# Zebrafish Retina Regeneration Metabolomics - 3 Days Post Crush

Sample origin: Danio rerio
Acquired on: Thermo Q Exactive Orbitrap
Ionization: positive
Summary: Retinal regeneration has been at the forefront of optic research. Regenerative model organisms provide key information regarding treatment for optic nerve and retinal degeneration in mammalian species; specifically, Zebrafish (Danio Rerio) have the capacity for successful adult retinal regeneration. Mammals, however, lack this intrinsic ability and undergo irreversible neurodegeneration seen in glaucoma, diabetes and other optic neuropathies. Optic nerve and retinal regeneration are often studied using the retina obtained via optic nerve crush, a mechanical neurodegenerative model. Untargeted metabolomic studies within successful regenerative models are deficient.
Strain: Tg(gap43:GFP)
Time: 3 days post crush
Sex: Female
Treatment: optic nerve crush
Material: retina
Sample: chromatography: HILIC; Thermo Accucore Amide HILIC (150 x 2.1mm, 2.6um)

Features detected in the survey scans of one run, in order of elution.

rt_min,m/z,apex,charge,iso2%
4.77,459.155,1.8e5,-,-
4.77,393.178,1.6e5,-,-
4.79,143.118,3.1e6,1,-
4.79,79.022,2.8e6,-,-
4.79,282.048,2.0e6,1,-
4.79,509.160,1.7e6,1,-
4.79,126.092,1.3e6,1,-
4.79,222.079,1.0e6,1,-
4.79,314.181,5.2e5,-,-
4.79,253.152,3.5e5,-,-
4.79,172.079,2.9e5,-,-
4.79,351.131,2.9e5,-,-
4.79,220.064,2.6e5,-,-
4.79,130.050,2.4e5,-,-
4.79,324.033,2.2e5,-,-
4.79,318.166,1.7e5,-,-
4.79,152.118,1.6e5,-,-
4.79,124.087,1.5e5,-,-
4.79,256.059,1.5e5,-,-
4.79,234.040,1.5e5,-,-
4.81,76.076,1.3e6,-,-
4.81,293.143,8.9e5,1,-
4.81,433.119,3.4e5,-,-
4.81,267.137,3.1e5,-,-
4.81,414.055,3.0e5,-,-
4.81,128.057,3.0e5,-,-
4.81,297.154,2.7e5,-,-
4.81,131.118,2.1e5,-,-
4.81,383.114,1.8e5,-,-
4.81,288.130,1.7e5,-,-
4.83,194.129,1.2e6,1,-
4.83,273.120,7.9e5,-,-
4.83,226.204,5.1e5,2,-
4.83,338.014,5.0e5,-,-
4.83,253.166,4.8e5,1,-
4.83,232.044,4.0e5,-,-
4.83,327.148,3.9e5,-,-
4.83,186.944,2.2e5,-,-
4.84,170.970,1.3e6,-,-
4.84,315.075,5.0e5,-,-
